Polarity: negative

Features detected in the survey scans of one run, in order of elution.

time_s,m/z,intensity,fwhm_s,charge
257,402.709,1.3e1,9,-
258,364.714,3.5e1,10,-
258,246.930,3.2e1,6,-
258,248.930,3.2e1,16,-
258,143.894,3.0e1,48,-
258,102.933,2.6e1,12,-
258,218.818,2.3e1,7,-
258,187.884,1.3e1,5,-
258,439.659,1.2e1,8,-
259,634.627,1.4e1,6,-
260,429.790,2.6e1,13,-
260,740.178,2.5e1,7,-
261,390.799,2.1e1,6,-
262,202.887,2.1e1,10,-
262,452.658,1.6e1,7,-
263,190.879,2.8e1,11,-
263,446.678,2.5e1,9,-
263,214.825,1.3e1,6,-
264,361.710,2.3e1,9,-
264,188.883,1.4e1,10,-
265,300.778,2.9e1,9,-
265,148.896,2.2e1,33,-
266,301.777,3.0e1,6,-
266,296.785,2.2e1,15,-
266,247.934,2.1e1,5,-
266,594.128,1.6e1,6,-
266,187.882,1.5e1,6,-
267,362.713,2.7e1,7,-
267,452.671,2.1e1,11,-
267,444.686,1.8e1,8,-
267,116.924,1.6e1,7,-
269,344.841,2.3e1,6,-
270,248.934,3.1e1,12,-
270,508.602,1.7e1,8,-
271,190.885,2.1e1,5,-
271,357.720,1.2e1,8,-
273,236.862,1.8e1,17,-
274,246.854,2.4e1,9,-
275,238.860,2.4e1,18,-
275,362.706,2.3e1,8,-
276,140.894,2.6e1,24,-
276,429.791,2.2e1,15,-
276,392.814,1.7e1,17,-
278,246.928,3.1e1,24,-
278,142.892,2.1e1,22,-
279,102.930,1.7e1,11,-
281,145.894,2.6e1,10,-
281,270.858,2.5e1,11,-
283,364.708,2.6e1,7,-
284,300.781,3.1e1,7,-
284,296.784,2.8e1,9,-
284,148.895,2.4e1,11,-
284,418.791,2.1e1,7,-
284,320.748,1.6e1,5,-
285,220.823,2.3e1,16,-
286,248.930,3.3e1,12,-
286,140.897,2.4e1,9,-
286,443.674,1.7e1,7,-
287,310.778,3.5e1,10,-
291,214.899,3.4e1,8,-
291,178.841,3.1e1,6,-
291,189.884,2.6e1,5,-
292,770.022,3.4e1,7,-
292,721.038,3.3e1,7,-
292,210.901,3.3e1,8,-
292,1277.942,3.3e1,5,-
292,250.940,3.2e1,8,-
292,192.885,2.6e1,12,-
296,798.981,3.4e1,4,-
299,163.888,2.1e1,8,-
300,248.932,3.0e1,18,-
304,450.660,2.4e1,6,-
304,488.759,1.6e1,5,-
304,508.602,1.3e1,8,-
305,242.850,3.0e1,6,-
305,234.864,2.0e1,9,-
305,202.888,1.9e1,12,-
306,216.822,2.0e1,8,-
307,299.778,2.8e1,17,-
307,365.719,2.2e1,5,-
307,184.885,1.5e1,11,-
308,180.850,1.3e1,8,-
309,101.966,1.3e1,28,-
310,242.853,2.7e1,11,-
310,246.845,2.0e1,10,-
310,256.825,1.5e1,4,-
311,192.880,1.7e1,12,-
311,379.717,1.4e1,12,-
311,394.817,1.3e1,5,-
313,365.701,1.8e1,6,-
313,438.677,1.0e1,7,-
314,188.879,2.0e1,10,-
314,358.722,1.9e1,10,-
315,163.886,2.0e1,14,-
315,238.858,1.8e1,7,-
315,137.005,1.8e1,12,-
315,532.710,1.6e1,13,-
316,240.852,2.9e1,6,-
316,527.685,1.8e1,8,-
316,245.853,1.4e1,9,-
316,430.791,1.2e1,8,-
317,143.894,3.1e1,48,-
317,166.884,2.0e1,16,-
317,247.930,1.8e1,28,-
317,484.702,1.5e1,7,-
318,218.820,2.2e1,17,-
319,429.792,2.4e1,21,-
320,298.783,2.6e1,12,-
320,214.825,1.8e1,20,-
320,148.893,1.7e1,7,-
320,274.793,9.1e0,11,-
321,429.787,2.5e1,11,-
321,312.773,2.2e1,11,-
321,188.883,2.1e1,20,-
321,368.718,1.9e1,8,-
321,187.881,1.7e1,4,-
321,527.673,1.7e1,17,-
322,759.233,1.7e1,8,-
322,115.917,1.3e1,19,-
322,236.867,1.3e1,9,-
323,216.823,1.6e1,7,-
323,239.863,1.2e1,8,-
323,462.655,9.1e0,8,-
324,246.851,2.5e1,20,-
325,362.716,3.3e1,17,-
325,363.714,3.3e1,10,-
326,137.003,2.6e1,13,-
326,357.710,1.4e1,7,-
328,240.862,3.4e1,8,-
328,222.820,2.0e1,13,-
328,243.846,1.5e1,13,-
328,217.825,1.4e1,8,-
329,418.776,2.7e1,18,-
329,527.694,2.2e1,5,-
329,256.820,1.8e1,7,-
329,452.655,1.6e1,8,-
329,401.797,1.3e1,6,-
330,223.055,2.1e1,6,-
330,447.669,1.9e1,8,-
330,496.722,1.7e1,20,-
331,531.707,2.0e1,7,-
331,142.894,2.0e1,16,-
331,419.129,1.7e1,9,-
332,429.780,2.1e1,13,-
332,444.671,2.0e1,4,-
333,137.004,2.4e1,65,-
333,529.703,1.9e1,13,-
334,340.848,2.3e1,5,-
334,416.743,1.3e1,12,-
334,506.596,1.2e1,8,-
335,482.687,1.5e1,6,-
335,503.729,1.3e1,5,-
336,242.854,2.9e1,7,-
336,359.702,1.6e1,10,-
337,189.884,1.1e1,5,-
339,450.671,2.1e1,24,-
339,505.604,1.4e1,6,-
340,298.786,3.0e1,19,-
340,163.882,1.7e1,9,-
340,439.661,1.4e1,15,-
341,429.786,2.3e1,13,-
341,216.826,1.8e1,6,-
341,497.682,1.2e1,11,-
341,413.737,1.1e1,15,-
341,280.776,1.0e1,6,-
342,202.887,2.3e1,15,-
343,402.708,1.5e1,19,-
343,101.966,1.5e1,7,-
343,136.888,1.1e1,19,-
344,362.710,3.0e1,12,-
344,143.892,2.8e1,11,-
344,375.699,9.8e0,5,-
345,299.782,2.7e1,8,-
345,166.887,1.7e1,10,-
345,536.680,1.5e1,6,-
346,142.889,2.3e1,21,-
346,216.819,2.0e1,19,-
346,222.817,1.6e1,14,-
347,220.823,2.9e1,20,-
347,309.772,2.6e1,13,-
347,218.822,2.5e1,28,-
347,102.930,1.8e1,17,-
347,184.883,1.4e1,9,-
347,174.859,1.3e1,24,-
348,188.885,1.5e1,8,-
348,294.792,1.3e1,12,-
349,340.850,2.9e1,13,-
349,237.865,1.6e1,11,-
350,238.861,2.3e1,16,-
350,521.323,2.1e1,6,-
351,270.856,3.5e1,46,-
351,214.823,1.6e1,16,-
352,438.683,1.8e1,8,-
352,414.732,1.7e1,8,-
352,186.879,1.3e1,7,-
353,145.895,1.9e1,8,-
353,457.774,1.5e1,8,-
353,316.865,1.3e1,7,-
353,454.660,1.2e1,13,-
353,192.886,1.0e1,7,-
